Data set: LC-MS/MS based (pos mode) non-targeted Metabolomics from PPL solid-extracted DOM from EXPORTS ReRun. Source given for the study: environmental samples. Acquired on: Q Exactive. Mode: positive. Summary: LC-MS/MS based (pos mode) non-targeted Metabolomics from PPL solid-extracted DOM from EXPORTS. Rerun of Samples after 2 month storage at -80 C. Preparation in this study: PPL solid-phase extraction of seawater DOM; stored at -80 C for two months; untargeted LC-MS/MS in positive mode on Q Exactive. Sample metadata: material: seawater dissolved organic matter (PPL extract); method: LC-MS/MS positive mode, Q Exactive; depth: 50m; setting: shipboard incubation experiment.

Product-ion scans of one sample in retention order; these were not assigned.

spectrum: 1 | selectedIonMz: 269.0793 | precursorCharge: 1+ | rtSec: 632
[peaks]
57.0707, int 5
62.0248, int 2
69.0704, int 3
80.9483, int 4
81.0703, int 3
82.9452, int 4
83.0860, int 2
95.0859, int 2
142.9387, int 100
209.1323, int 2
213.1267, int 5
227.1432, int 2
232.1839, int 2
269.0793, int 47
$$$$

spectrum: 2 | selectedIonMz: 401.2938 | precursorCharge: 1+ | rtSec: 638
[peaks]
57.0706, int 3
74.0971, int 100
80.9482, int 3
147.1854, int 4
183.1623, int 12
343.1310, int 2
345.0470, int 3
$$$$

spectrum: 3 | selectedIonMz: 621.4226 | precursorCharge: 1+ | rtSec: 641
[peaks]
57.0706, int 2
65.8936, int 1
74.0971, int 100
75.1006, int 1
80.9484, int 2
99.9098, int 1
147.1857, int 10
183.1624, int 54
184.1654, int 1
185.1593, int 12
217.2335, int 7
217.2596, int 3
264.7851, int 1
276.8289, int 1
303.3272, int 2
306.8996, int 1
473.3021, int 1
$$$$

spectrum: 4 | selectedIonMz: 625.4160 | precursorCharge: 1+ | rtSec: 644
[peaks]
57.0707, int 4
74.0971, int 100
75.0128, int 2
75.1004, int 6
147.1857, int 9
176.8849, int 3
183.1624, int 26
185.1593, int 33
198.9428, int 3
216.8664, int 2
219.8384, int 6
$$$$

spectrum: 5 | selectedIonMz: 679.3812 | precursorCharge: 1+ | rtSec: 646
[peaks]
57.0705, int 3
71.9091, int 2
74.0971, int 100
75.1008, int 3
84.8854, int 2
96.0791, int 4
132.0553, int 51
134.0522, int 8
147.1860, int 3
171.1497, int 2
183.1633, int 12
185.1588, int 4
205.1445, int 7
224.8296, int 5
241.1209, int 6
350.1834, int 3
$$$$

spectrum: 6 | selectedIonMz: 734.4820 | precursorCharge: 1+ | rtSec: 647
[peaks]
59.9373, int 1
74.0970, int 100
75.1003, int 3
147.1855, int 13
183.1623, int 46
184.1651, int 3
185.1594, int 45
210.0967, int 1
294.2239, int 4
305.2133, int 1
405.2866, int 2
528.1816, int 2
612.8455, int 2
638.1499, int 1
$$$$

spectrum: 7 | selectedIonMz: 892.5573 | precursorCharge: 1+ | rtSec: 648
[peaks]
74.0971, int 76
127.0574, int 3
127.0682, int 3
147.1857, int 14
183.1624, int 100
185.1594, int 15
220.8662, int 11
232.7438, int 3
269.3030, int 3
292.2272, int 9
401.2935, int 23
403.2913, int 15
716.0652, int 3
$$$$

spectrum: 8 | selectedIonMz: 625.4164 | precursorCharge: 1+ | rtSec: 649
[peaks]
57.0706, int 1
74.0971, int 100
75.1003, int 4
147.1857, int 9
183.1624, int 26
184.1662, int 2
185.1595, int 34
303.3467, int 2
$$$$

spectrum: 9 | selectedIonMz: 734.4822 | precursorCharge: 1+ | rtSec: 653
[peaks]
57.0707, int 2
74.0970, int 100
75.1003, int 2
147.1857, int 14
183.1623, int 53
184.1650, int 3
185.1593, int 52
292.2295, int 2
294.2242, int 5
296.2231, int 1
403.2895, int 3
405.2878, int 1
$$$$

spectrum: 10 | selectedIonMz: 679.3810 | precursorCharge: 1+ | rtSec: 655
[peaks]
57.0706, int 4
74.0970, int 100
75.1007, int 2
96.0788, int 5
132.0551, int 42
134.0520, int 8
147.1861, int 2
183.1622, int 12
185.1588, int 3
205.1441, int 8
207.1410, int 2
217.1805, int 10
217.2063, int 2
223.8577, int 1
241.1209, int 7
243.1173, int 3
264.8084, int 1
303.3269, int 2
350.1855, int 4
352.1843, int 3
422.7096, int 1
459.9648, int 1
$$$$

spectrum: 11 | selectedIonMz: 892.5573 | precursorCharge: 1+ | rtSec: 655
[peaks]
66.0626, int 4
74.0970, int 100
147.1850, int 13
183.1623, int 85
185.1591, int 13
235.8539, int 4
292.2245, int 6
380.6796, int 4
401.2931, int 10
403.2905, int 8
$$$$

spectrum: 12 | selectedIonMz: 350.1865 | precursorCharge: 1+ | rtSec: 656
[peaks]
57.0708, int 3
61.9685, int 3
64.9123, int 3
74.0970, int 100
80.9484, int 7
96.0786, int 15
132.0551, int 65
201.9460, int 3
$$$$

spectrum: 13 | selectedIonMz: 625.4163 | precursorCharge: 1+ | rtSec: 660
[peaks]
57.0707, int 2
70.9941, int 2
74.0971, int 100
147.1857, int 11
183.1622, int 29
185.1593, int 36
303.3081, int 3
303.3430, int 5
$$$$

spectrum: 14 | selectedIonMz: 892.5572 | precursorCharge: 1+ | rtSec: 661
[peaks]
70.0634, int 4
74.0970, int 71
147.1856, int 10
183.1623, int 100
185.1593, int 14
223.8783, int 6
292.2264, int 7
345.7732, int 4
401.2966, int 28
403.2908, int 13
566.8460, int 4
763.4311, int 4
$$$$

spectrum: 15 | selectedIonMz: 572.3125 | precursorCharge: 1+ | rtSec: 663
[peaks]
56.8899, int 5
62.0383, int 6
74.0970, int 100
89.0606, int 5
96.0789, int 11
103.1375, int 5
119.0571, int 5
132.0551, int 74
134.0522, int 47
147.8414, int 5
183.1626, int 12
185.1598, int 6
200.7734, int 5
205.1436, int 5
296.1856, int 5
$$$$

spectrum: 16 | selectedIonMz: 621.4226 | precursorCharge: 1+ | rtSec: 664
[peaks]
57.0707, int 1
74.0970, int 100
147.1857, int 10
183.1622, int 47
185.1593, int 12
$$$$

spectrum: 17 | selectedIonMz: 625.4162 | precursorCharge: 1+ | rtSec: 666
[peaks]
74.0971, int 100
75.1000, int 3
147.1855, int 10
176.9500, int 3
176.9724, int 2
183.1624, int 26
185.1594, int 43
217.2582, int 21
303.3224, int 5
391.3002, int 3
403.4371, int 2
$$$$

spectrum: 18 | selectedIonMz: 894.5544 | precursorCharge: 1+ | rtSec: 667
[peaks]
74.0970, int 100
147.1858, int 19
183.1625, int 96
185.1594, int 33
187.1467, int 4
199.9688, int 5
218.1410, int 30
292.2271, int 5
294.2251, int 5
303.3200, int 6
401.2922, int 14
403.2898, int 22
$$$$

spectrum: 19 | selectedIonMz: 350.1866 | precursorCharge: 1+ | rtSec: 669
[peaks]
74.0971, int 100
80.9484, int 10
96.0789, int 23
96.9216, int 4
132.0553, int 74
148.9623, int 4
218.1506, int 22
226.1880, int 5
303.3212, int 6
$$$$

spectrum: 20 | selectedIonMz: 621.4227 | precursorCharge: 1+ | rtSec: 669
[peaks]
57.0706, int 2
74.0970, int 100
147.1857, int 10
183.1623, int 48
185.1593, int 13
217.8984, int 3
217.9247, int 1
$$$$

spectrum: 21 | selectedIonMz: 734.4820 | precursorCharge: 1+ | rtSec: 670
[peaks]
58.0593, int 3
74.0971, int 100
75.1005, int 3
147.1854, int 11
161.8986, int 2
183.1624, int 44
184.1646, int 3
185.1593, int 41
257.7893, int 3
303.3114, int 3
303.3438, int 4
381.8479, int 2
552.0193, int 3
$$$$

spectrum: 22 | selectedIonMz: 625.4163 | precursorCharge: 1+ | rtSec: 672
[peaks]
74.0970, int 100
75.0998, int 4
93.0238, int 3
147.1852, int 8
183.1629, int 17
185.1590, int 30
220.0753, int 11
$$$$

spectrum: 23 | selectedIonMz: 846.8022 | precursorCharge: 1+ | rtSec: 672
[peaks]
74.0971, int 25
200.2116, int 4
201.7984, int 3
208.2256, int 4
210.1855, int 100
228.1961, int 94
303.3109, int 4
303.3429, int 6
335.1638, int 6
408.2541, int 5
474.4275, int 7
$$$$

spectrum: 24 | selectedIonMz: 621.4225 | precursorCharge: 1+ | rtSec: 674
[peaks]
57.0706, int 1
74.0970, int 100
147.1858, int 12
183.1622, int 57
185.1595, int 15
219.1321, int 4
279.1777, int 1
$$$$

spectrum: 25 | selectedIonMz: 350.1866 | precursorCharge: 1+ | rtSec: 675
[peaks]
51.9545, int 3
61.0311, int 3
74.0971, int 100
80.9483, int 14
83.8809, int 4
96.0789, int 16
132.0552, int 59
202.0751, int 4
271.8686, int 4
303.3398, int 5
$$$$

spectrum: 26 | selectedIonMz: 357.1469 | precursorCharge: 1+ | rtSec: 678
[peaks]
74.0971, int 22
80.9485, int 9
222.0130, int 12
222.0376, int 13
357.1469, int 100
$$$$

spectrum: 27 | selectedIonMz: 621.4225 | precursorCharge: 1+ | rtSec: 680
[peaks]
68.0676, int 4
74.0970, int 100
93.1202, int 4
96.1248, int 5
147.1848, int 9
183.1627, int 36
185.1588, int 6
247.2896, int 5
303.3204, int 8
484.5132, int 6
569.6929, int 5
$$$$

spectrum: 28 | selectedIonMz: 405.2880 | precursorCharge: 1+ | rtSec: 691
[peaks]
74.0971, int 100
80.9483, int 5
82.9452, int 6
90.9771, int 5
185.1598, int 6
191.7853, int 5
217.7877, int 20
217.8145, int 16
303.3188, int 6
$$$$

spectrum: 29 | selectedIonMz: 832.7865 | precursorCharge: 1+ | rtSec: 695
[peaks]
74.0969, int 13
81.0705, int 2
83.0857, int 2
135.1152, int 2
147.1176, int 2
182.1540, int 59
196.1699, int 5
214.1801, int 100
218.2332, int 10
218.2585, int 4
303.3186, int 3
434.3845, int 2
446.3994, int 8
478.4254, int 4
485.0897, int 2
518.2680, int 2
813.3933, int 2
$$$$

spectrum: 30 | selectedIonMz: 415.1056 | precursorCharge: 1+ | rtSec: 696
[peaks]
80.9485, int 32
82.9452, int 5
303.3197, int 8
357.1471, int 100
398.1740, int 5
$$$$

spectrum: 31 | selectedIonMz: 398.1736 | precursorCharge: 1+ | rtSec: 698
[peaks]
64.7233, int 6
74.0970, int 13
92.7827, int 5
143.6041, int 6
219.5123, int 6
224.5825, int 11
294.8673, int 5
357.1464, int 100
$$$$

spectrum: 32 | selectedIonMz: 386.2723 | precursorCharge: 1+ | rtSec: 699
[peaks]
57.0706, int 17
74.0970, int 100
263.1511, int 4
303.3212, int 5
$$$$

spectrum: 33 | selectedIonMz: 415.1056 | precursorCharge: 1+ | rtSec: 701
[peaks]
51.0190, int 4
80.9486, int 27
108.8763, int 4
148.8535, int 4
169.0139, int 4
303.3220, int 8
357.1472, int 100
$$$$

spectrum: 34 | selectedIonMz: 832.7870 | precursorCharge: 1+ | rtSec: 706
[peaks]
74.0970, int 11
95.0861, int 3
98.9156, int 2
177.1264, int 3
182.1540, int 56
214.1801, int 100
224.8382, int 3
303.3360, int 2
357.1476, int 4
446.4021, int 9
478.4260, int 3
731.7320, int 2
$$$$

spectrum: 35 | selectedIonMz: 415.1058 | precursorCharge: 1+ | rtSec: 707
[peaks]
80.9484, int 35
82.9455, int 8
187.0946, int 4
218.2252, int 24
303.3312, int 7
344.8501, int 4
357.1469, int 100
376.2482, int 4
398.1716, int 5
$$$$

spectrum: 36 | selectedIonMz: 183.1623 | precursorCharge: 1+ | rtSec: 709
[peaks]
56.9429, int 6
57.0707, int 8
72.9377, int 11
73.0805, int 3
74.0971, int 100
90.9483, int 5
97.9691, int 5
113.9640, int 40
131.9745, int 20
141.9591, int 7
159.9694, int 12
$$$$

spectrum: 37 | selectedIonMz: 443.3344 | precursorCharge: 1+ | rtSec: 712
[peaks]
68.9819, int 5
80.9484, int 7
116.0003, int 4
129.9888, int 4
146.8305, int 4
280.8584, int 5
303.3335, int 7
352.1256, int 4
381.9023, int 5
385.1783, int 10
434.9685, int 4
443.3344, int 100
$$$$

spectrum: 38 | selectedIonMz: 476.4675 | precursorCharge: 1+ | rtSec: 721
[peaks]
57.0705, int 10
74.0970, int 100
211.9994, int 3
303.3209, int 5
$$$$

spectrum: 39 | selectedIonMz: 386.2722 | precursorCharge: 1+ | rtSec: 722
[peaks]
57.0706, int 16
74.0971, int 100
$$$$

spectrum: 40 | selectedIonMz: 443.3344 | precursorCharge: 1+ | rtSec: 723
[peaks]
55.0861, int 5
74.0970, int 5
76.1070, int 4
80.9485, int 6
303.3271, int 10
325.7638, int 5
385.1776, int 15
420.8274, int 5
443.3351, int 100
$$$$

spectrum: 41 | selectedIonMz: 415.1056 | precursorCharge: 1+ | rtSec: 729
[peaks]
74.0973, int 3
79.0601, int 2
80.9484, int 21
82.9454, int 5
90.9770, int 3
217.8564, int 12
217.8819, int 5
249.1893, int 3
303.3193, int 3
357.0963, int 4
357.1469, int 100
374.2965, int 2
398.1749, int 4
$$$$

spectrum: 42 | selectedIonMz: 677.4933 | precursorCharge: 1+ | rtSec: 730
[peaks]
57.0707, int 5
74.0971, int 100
113.9186, int 6
120.0787, int 5
224.0159, int 12
354.8922, int 6
357.1469, int 12
501.5929, int 6
$$$$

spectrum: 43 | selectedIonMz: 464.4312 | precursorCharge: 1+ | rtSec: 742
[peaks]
57.0706, int 11
74.0970, int 100
95.8549, int 6
246.9298, int 6
303.3072, int 6
303.3407, int 10
357.1481, int 45
$$$$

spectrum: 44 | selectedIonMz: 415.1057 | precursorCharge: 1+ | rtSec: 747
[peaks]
80.9485, int 26
82.9450, int 4
90.9772, int 5
181.9468, int 3
197.8509, int 3
217.8396, int 19
357.0959, int 5
357.1471, int 100
375.1593, int 4
$$$$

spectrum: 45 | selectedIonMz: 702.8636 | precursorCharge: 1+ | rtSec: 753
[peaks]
89.0601, int 7
90.9772, int 70
100.8593, int 6
158.9641, int 72
224.0247, int 10
226.9512, int 100
335.9715, int 6
362.9246, int 8
371.1625, int 7
$$$$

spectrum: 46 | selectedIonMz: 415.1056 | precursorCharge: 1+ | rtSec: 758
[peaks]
80.9485, int 26
82.9451, int 7
90.9766, int 4
91.0573, int 3
115.9785, int 3
217.2416, int 28
303.3372, int 5
357.1469, int 100
357.1932, int 2
398.1745, int 4
$$$$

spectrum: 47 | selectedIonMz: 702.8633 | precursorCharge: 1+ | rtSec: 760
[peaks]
73.9560, int 5
89.0600, int 9
90.9771, int 75
97.9660, int 5
116.1563, int 6
129.9868, int 8
149.0511, int 6
158.9641, int 57
226.9510, int 100
229.0860, int 6
371.1651, int 8
$$$$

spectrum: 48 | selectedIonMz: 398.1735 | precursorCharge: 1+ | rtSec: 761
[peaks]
60.8948, int 3
63.8912, int 4
74.9382, int 3
217.0060, int 11
217.0327, int 23
263.1227, int 4
303.3143, int 7
303.3474, int 4
352.9138, int 4
357.0961, int 5
357.1469, int 100
398.1740, int 4
$$$$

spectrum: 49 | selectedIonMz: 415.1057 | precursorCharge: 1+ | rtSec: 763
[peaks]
58.9252, int 2
62.9480, int 2
80.9484, int 24
82.9454, int 7
90.9770, int 3
218.1017, int 13
218.1275, int 4
357.1472, int 100
398.1735, int 5
$$$$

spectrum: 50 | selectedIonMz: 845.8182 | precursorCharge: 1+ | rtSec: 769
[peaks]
74.0969, int 16
144.8566, int 3
178.9640, int 3
210.1851, int 100
226.9491, int 3
227.2119, int 28
334.0093, int 4
474.4279, int 6
491.4551, int 10
$$$$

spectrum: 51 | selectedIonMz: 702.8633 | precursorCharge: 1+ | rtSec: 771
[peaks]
90.9771, int 58
129.9877, int 5
158.9642, int 48
226.9273, int 7
226.9515, int 100
266.8416, int 4
294.9388, int 5
371.1628, int 11
595.8582, int 4
$$$$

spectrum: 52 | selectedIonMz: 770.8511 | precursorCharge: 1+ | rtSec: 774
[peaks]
90.9770, int 59
119.9659, int 6
129.9881, int 7
151.0115, int 6
158.9642, int 54
160.8824, int 7
226.9511, int 100
362.9239, int 15
371.1618, int 13
422.1323, int 6
552.8240, int 6
656.2953, int 8
698.2678, int 7
$$$$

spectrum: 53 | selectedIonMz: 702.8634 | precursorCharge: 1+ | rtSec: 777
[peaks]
90.9771, int 69
109.1382, int 4
129.9871, int 4
158.9639, int 65
217.8333, int 15
217.8598, int 12
226.9513, int 100
226.9766, int 6
279.2133, int 4
303.3264, int 8
327.3236, int 4
362.9275, int 5
371.1617, int 11
$$$$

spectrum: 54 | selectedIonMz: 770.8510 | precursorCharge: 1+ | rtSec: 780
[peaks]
74.0969, int 6
90.9772, int 67
129.9877, int 6
158.9638, int 55
226.9514, int 100
362.9277, int 12
371.1610, int 15
379.7798, int 5
564.2175, int 5
$$$$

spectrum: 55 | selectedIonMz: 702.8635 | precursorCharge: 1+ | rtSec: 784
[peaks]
90.9771, int 86
117.0810, int 4
158.9641, int 70
206.2398, int 4
226.9517, int 100
303.3291, int 5
304.0058, int 3
362.9247, int 9
371.1612, int 14
447.9514, int 3
540.6558, int 3
$$$$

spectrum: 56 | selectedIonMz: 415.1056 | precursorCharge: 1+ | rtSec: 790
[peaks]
73.0474, int 14
80.9484, int 27
82.9453, int 14
90.9772, int 7
91.0578, int 30
172.2017, int 5
238.8084, int 4
344.9774, int 21
357.1462, int 100
398.1739, int 5
$$$$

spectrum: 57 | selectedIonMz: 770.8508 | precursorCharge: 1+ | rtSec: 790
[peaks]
90.9772, int 60
129.9878, int 7
158.9641, int 59
192.9368, int 4
202.7863, int 4
210.1847, int 16
226.9514, int 100
362.9246, int 11
371.1630, int 15
461.5527, int 5
$$$$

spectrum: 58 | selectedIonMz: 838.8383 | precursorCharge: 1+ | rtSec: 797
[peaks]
62.0107, int 5
74.0969, int 6
90.9771, int 48
111.0615, int 5
158.9640, int 53
226.9515, int 100
276.7948, int 6
294.9381, int 8
303.3346, int 13
362.9246, int 18
371.1631, int 10
$$$$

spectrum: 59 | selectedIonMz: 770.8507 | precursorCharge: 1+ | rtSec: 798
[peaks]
90.9771, int 53
117.9323, int 3
129.9877, int 5
139.9524, int 4
158.9643, int 52
210.1853, int 65
224.1070, int 6
226.9514, int 100
227.2113, int 14
304.1989, int 3
362.9251, int 8
371.1633, int 17
432.6788, int 3
492.9775, int 3
498.6975, int 4
$$$$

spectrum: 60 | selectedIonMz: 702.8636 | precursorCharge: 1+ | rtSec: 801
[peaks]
90.9771, int 73
101.0394, int 3
129.9879, int 5
158.9641, int 66
217.0256, int 30
226.9515, int 100
303.3423, int 3
362.9244, int 7
371.1615, int 10
439.1512, int 4
498.2725, int 3
519.9433, int 3
$$$$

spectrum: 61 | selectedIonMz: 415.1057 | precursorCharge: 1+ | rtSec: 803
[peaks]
80.9485, int 22
82.9454, int 14
90.9771, int 12
91.0574, int 5
193.7667, int 6
218.9208, int 8
233.0701, int 5
357.1468, int 100
$$$$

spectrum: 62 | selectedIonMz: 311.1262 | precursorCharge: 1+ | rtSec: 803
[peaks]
54.9971, int 4
95.0382, int 4
142.9386, int 100
184.8889, int 4
214.9485, int 5
303.3240, int 14
311.1268, int 50
$$$$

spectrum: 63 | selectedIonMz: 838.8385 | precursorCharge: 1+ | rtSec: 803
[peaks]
90.9773, int 45
137.9389, int 5
158.9637, int 39
226.9513, int 100
303.3193, int 14
362.9262, int 14
371.1619, int 12
$$$$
